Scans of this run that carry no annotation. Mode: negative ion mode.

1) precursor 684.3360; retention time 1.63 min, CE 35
(83.868;10) (112.985;100) (223.985;10) (250.117;10) (274.783;9) (301.105;11) (426.909;9) (428.294;9)

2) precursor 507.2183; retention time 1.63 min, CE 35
(74.961;17) (76.961;17) (77.923;18) (101.029;21) (112.985;43) (175.096;100) (223.932;20) (276.081;20) (318.977;22) (345.158;19) (351.014;23) (361.325;24) (379.690;18) (383.176;19) (507.216;18)

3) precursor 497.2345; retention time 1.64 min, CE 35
(112.985;100) (165.068;58) (177.960;18) (229.130;22) (234.957;19) (245.962;23) (295.113;20) (344.942;21) (347.827;19) (356.206;21) (358.004;23) (451.229;66)

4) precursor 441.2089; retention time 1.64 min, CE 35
(68.995;27) (75.034;5) (112.985;100) (140.890;5) (183.041;5) (299.259;5) (316.983;9) (346.714;6) (351.338;6) (387.179;6) (395.204;7)

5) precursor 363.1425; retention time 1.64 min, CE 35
(118.992;35) (168.989;95) (297.155;5) (318.978;100) (327.166;5)

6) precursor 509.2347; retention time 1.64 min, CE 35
(112.985;89) (227.950;28) (265.164;27) (318.978;36) (352.386;26) (354.207;25) (368.973;50) (463.228;100) (509.234;54)

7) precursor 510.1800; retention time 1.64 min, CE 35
(96.959;12) (107.985;11) (112.985;100) (158.208;10) (178.050;50) (221.003;11) (372.110;11) (396.187;20) (410.697;11) (464.227;17)

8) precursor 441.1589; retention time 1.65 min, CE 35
(68.995;30) (80.968;4) (87.893;4) (96.959;6) (112.985;100) (133.976;4) (142.186;4) (153.066;5) (316.982;8) (330.979;5) (351.283;5) (395.204;11)

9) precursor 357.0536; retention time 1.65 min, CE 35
(64.056;5) (68.995;34) (107.014;5) (112.985;100) (183.000;5) (267.145;5) (311.134;19) (311.172;6) (311.222;6) (324.069;5) (329.231;7)

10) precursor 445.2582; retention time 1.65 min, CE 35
(68.995;41) (112.985;100) (118.992;5) (380.975;23)

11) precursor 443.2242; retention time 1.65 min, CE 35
(68.995;37) (96.960;5) (109.844;6) (110.975;7) (112.985;100) (144.086;6) (192.206;5) (199.043;9) (203.128;6) (242.293;5) (264.255;5) (284.182;5) (321.859;5) (324.855;6) (397.220;17) (439.681;5)

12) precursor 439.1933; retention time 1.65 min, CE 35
(65.957;13) (66.900;13) (68.995;32) (96.960;50) (112.985;100) (172.038;14) (273.167;13) (439.193;15)

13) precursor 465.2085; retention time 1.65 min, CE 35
(68.995;52) (89.024;56) (112.985;100) (268.982;34) (329.231;27) (331.275;24) (385.181;30) (405.825;28) (416.905;26) (422.968;30) (427.227;60) (445.505;26) (465.211;43)

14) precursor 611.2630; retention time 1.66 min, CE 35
(100.933;50) (112.985;78) (158.975;83) (241.909;39) (268.981;52) (334.322;40) (368.974;38) (565.270;100) (565.315;88) (565.412;42)

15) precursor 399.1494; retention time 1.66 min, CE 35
(68.995;36) (112.985;100) (161.055;19) (186.040;15) (217.925;17) (353.181;21)

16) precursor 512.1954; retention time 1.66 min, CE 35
(80.992;30) (112.985;93) (279.129;32) (281.346;38) (378.189;34) (466.244;100)

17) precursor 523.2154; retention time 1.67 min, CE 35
(112.985;78) (189.191;28) (193.099;100) (297.157;27) (329.231;44) (341.665;25) (392.976;89) (459.203;28) (477.244;40) (487.229;82) (504.828;27)

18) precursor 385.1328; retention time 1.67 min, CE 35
(68.995;44) (109.930;21) (112.985;96) (339.165;100)

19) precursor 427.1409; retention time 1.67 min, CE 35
(89.059;20) (96.959;52) (112.985;100) (198.207;17) (299.081;17) (321.088;19) (322.377;16) (342.978;39) (381.213;39) (408.832;18)

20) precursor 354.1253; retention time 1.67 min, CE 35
(61.988;10) (62.904;9) (68.995;46) (96.960;12) (97.124;8) (112.985;100) (146.046;9) (168.111;11) (181.148;8) (249.982;29) (262.039;9) (283.178;11) (308.024;9)

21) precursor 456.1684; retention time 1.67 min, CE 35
(68.995;23) (72.993;18) (109.934;18) (112.985;74) (153.066;18) (194.152;20) (252.292;19) (321.225;19) (378.177;32) (410.202;59) (410.239;100) (435.191;20) (440.967;19)

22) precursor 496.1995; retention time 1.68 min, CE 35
(77.973;36) (79.046;42) (90.884;40) (96.960;85) (112.985;100) (164.071;58) (212.056;42) (252.071;60) (311.219;57) (319.026;43) (322.051;47) (398.205;52) (450.233;45) (470.755;48)

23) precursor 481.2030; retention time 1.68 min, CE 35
(82.871;50) (109.047;51) (112.985;90) (131.144;45) (134.978;48) (352.159;47) (415.197;74) (435.234;80) (445.209;100)

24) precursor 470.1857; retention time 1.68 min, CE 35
(112.985;56) (121.862;24) (126.127;25) (139.050;28) (171.001;24) (194.836;24) (392.191;36) (412.219;27) (424.219;100)

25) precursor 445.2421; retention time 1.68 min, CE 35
(68.995;15) (100.933;12) (112.985;42) (115.920;10) (118.992;14) (131.111;4) (142.107;4) (158.974;10) (218.866;5) (241.035;4) (286.265;4) (380.975;100) (399.236;7) (409.218;8) (414.920;4)

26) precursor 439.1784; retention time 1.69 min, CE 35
(66.933;31) (96.959;96) (112.985;100) (197.914;33) (220.120;37) (234.105;36) (345.788;35) (384.061;38)

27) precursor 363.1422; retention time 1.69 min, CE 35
(61.988;18) (118.992;38) (168.989;100) (297.155;13) (299.170;5) (309.155;3) (318.978;98) (327.166;14)

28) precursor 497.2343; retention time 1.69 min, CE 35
(92.965;17) (96.959;27) (242.303;16) (451.230;56) (451.265;100) (451.328;25)

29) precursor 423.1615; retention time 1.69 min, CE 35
(77.020;47) (89.024;49) (96.959;100) (112.862;52) (146.149;46) (183.078;51) (251.166;56) (416.240;50)

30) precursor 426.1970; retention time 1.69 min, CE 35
(68.995;40) (96.960;58) (112.985;79) (125.013;31) (170.042;30) (236.100;32) (265.722;32) (381.213;100)

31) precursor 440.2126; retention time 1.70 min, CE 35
(66.949;39) (68.995;42) (77.918;35) (96.960;47) (110.140;36) (112.985;100) (120.914;39) (126.894;34) (158.975;42)

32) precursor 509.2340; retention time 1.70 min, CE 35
(150.918;18) (168.988;37) (171.022;17) (200.937;20) (201.098;18) (232.765;21) (265.146;43) (350.689;20) (357.785;20) (368.975;100) (388.361;19) (418.972;38) (463.228;70) (463.264;40) (491.271;18)

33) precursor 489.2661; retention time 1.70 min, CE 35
(88.929;32) (100.933;72) (111.072;33) (112.985;78) (115.920;39) (158.975;44) (187.184;43) (329.229;33) (349.652;30) (398.238;47) (401.268;32) (453.209;55) (453.245;100)

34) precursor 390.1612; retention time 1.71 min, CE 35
(157.020;40) (190.148;42) (299.171;100) (330.312;42) (338.411;56)

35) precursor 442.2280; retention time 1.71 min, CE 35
(69.941;31) (91.118;32) (96.911;36) (98.085;37) (112.985;100) (214.217;37) (250.211;40) (258.271;31) (303.317;35) (309.951;33) (341.258;35) (372.937;32) (397.223;81)

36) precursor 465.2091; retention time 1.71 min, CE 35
(89.120;58) (112.985;66) (132.935;63) (134.038;56) (147.031;61) (160.172;71) (236.104;93) (265.147;100) (280.970;76) (281.167;73) (334.675;76) (427.230;75) (427.263;65)

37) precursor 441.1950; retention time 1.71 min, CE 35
(112.985;100) (154.935;33) (173.861;32) (395.202;44) (395.732;33)

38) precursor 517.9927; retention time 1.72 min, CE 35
(72.984;9) (100.933;12) (143.884;11) (168.989;23) (181.227;10) (345.165;11) (368.975;48) (472.275;100)

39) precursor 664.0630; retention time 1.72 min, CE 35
(94.871;2) (96.960;3) (102.068;2) (227.119;2) (265.146;12) (385.825;2) (405.774;2) (422.203;2) (588.231;2) (618.068;5) (618.327;4) (653.535;2) (664.062;100)

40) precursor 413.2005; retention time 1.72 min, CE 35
(118.992;9) (168.989;100) (218.985;25) (367.197;4) (368.975;79)

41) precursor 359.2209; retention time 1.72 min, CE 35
(61.988;13) (74.009;9) (269.159;10) (274.075;10) (285.192;9) (313.151;11) (313.187;100) (359.221;11)

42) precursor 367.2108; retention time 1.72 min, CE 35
(61.988;95) (62.065;90) (76.040;89) (82.090;91) (85.012;96) (110.985;92) (118.932;95) (243.221;91) (257.791;100)

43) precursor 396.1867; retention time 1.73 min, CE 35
(78.874;38) (112.985;71) (113.997;39) (161.927;38) (197.239;49) (199.941;36) (212.140;57) (350.182;100) (366.248;44) (368.191;83) (373.094;38)

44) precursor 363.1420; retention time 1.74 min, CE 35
(61.988;83) (80.053;15) (96.959;22) (103.143;14) (118.992;46) (159.168;13) (168.988;100) (264.195;13) (295.134;16) (299.024;13) (318.978;91) (327.166;28)

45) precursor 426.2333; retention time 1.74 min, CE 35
(73.902;29) (112.985;36) (200.139;34) (214.119;65) (225.048;29) (233.261;32) (291.069;27) (380.192;80) (380.229;100) (398.239;77)

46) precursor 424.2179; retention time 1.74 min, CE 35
(74.089;38) (79.927;43) (89.069;38) (97.953;47) (228.135;44) (236.200;43) (269.110;49) (279.129;42) (293.754;40) (378.212;55) (396.223;100)

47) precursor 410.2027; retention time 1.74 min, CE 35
(69.009;45) (92.993;33) (93.908;36) (96.959;47) (117.148;32) (151.142;32) (265.146;100) (364.196;67) (382.208;87)

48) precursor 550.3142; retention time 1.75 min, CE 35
(95.015;4) (96.959;9) (112.985;4) (163.069;4) (228.134;5) (240.986;5) (265.147;100) (266.149;5) (279.162;42) (286.094;5) (293.174;6) (398.720;5) (401.082;4) (474.233;7)

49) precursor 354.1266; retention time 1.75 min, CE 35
(81.883;34) (82.921;32) (112.985;100) (143.085;30) (150.866;30) (171.175;28) (185.990;37) (188.919;30) (198.821;30) (249.981;55) (261.128;33) (321.280;31)

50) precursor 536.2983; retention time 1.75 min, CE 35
(89.042;4) (96.959;10) (141.121;3) (182.863;3) (236.104;3) (240.134;8) (250.307;3) (265.146;100) (267.143;4) (279.162;32) (358.094;5) (393.977;7) (424.918;3) (460.218;14) (490.192;5) (490.229;18)

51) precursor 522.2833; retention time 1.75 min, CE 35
(91.981;4) (96.960;11) (112.985;4) (127.825;3) (158.974;6) (190.065;4) (216.077;4) (216.919;4) (265.146;100) (279.162;39) (413.288;4)

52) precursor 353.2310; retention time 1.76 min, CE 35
(77.103;9) (82.931;9) (96.959;23) (115.039;23) (143.024;8) (183.101;11) (229.012;9) (317.211;12) (325.186;10) (353.232;100)

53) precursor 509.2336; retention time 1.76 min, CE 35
(96.862;7) (96.959;13) (112.985;8) (156.030;7) (239.979;8) (251.253;7) (265.147;100) (266.149;19) (279.164;8) (457.837;7) (463.233;7) (463.266;41)

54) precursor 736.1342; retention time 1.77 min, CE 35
(88.920;1) (102.891;1) (104.904;2) (111.989;1) (112.046;2) (116.103;2) (219.195;2) (226.921;2) (251.041;2) (311.167;4) (312.170;4) (342.275;2) (427.435;2) (685.094;3) (706.087;25) (736.134;100)

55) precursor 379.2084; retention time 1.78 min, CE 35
(174.955;7) (183.011;7) (311.167;100) (311.221;5)

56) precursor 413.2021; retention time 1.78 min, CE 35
(74.103;9) (112.985;15) (114.879;8) (118.992;14) (141.103;11) (168.988;100) (218.985;20) (260.871;12) (277.182;41) (367.196;22) (367.233;88) (368.975;70)

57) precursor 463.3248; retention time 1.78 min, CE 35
(103.876;7) (104.860;8) (168.988;10) (174.955;23) (218.985;21) (242.943;11) (245.221;7) (277.183;15) (311.167;100) (357.262;63) (375.272;21) (382.883;7) (417.320;54) (418.971;20)

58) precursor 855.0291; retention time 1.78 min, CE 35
(100.929;18) (100.933;95) (102.986;17) (103.974;18) (108.047;20) (115.920;61) (158.974;100) (291.275;35) (311.167;82) (314.330;34) (522.076;36)

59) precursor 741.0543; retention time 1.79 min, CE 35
(102.027;12) (102.992;13) (112.985;100) (116.924;18) (140.831;18) (142.986;18) (160.902;19) (163.158;23) (248.959;72) (265.146;34) (311.167;34) (313.217;22) (316.946;44) (384.934;30) (476.573;29) (486.707;26) (545.223;24)

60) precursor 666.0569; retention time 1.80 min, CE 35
(112.985;1) (184.039;3) (221.059;1) (249.054;1) (265.146;1) (279.162;1) (311.166;1) (325.182;1) (358.999;2) (486.029;1) (515.043;1) (543.037;1) (620.064;4) (636.060;1) (652.054;1) (666.057;100)

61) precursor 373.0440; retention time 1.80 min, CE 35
(74.013;7) (75.099;7) (121.065;9) (127.051;12) (176.080;8) (214.154;11) (225.866;8) (281.158;8) (297.155;43) (299.208;11) (309.192;12) (327.166;44) (327.202;100) (327.238;44) (357.012;32)

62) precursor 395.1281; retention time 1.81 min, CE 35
(146.960;4) (174.955;11) (183.011;7) (293.211;3) (311.167;100) (311.222;4) (327.180;5)

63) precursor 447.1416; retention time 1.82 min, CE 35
(174.955;4) (311.167;100) (363.214;4) (379.154;12)

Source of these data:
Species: Homo sapiens
Acquired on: Obitrap ID-X Tribrid
Decomposition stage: Fresh
Method: HILIC, negative ESI, metabolomics
Material: tibial bone
Time: 2-10 days (fresh, pre-placement)
Clinical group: deceased body donor
Project: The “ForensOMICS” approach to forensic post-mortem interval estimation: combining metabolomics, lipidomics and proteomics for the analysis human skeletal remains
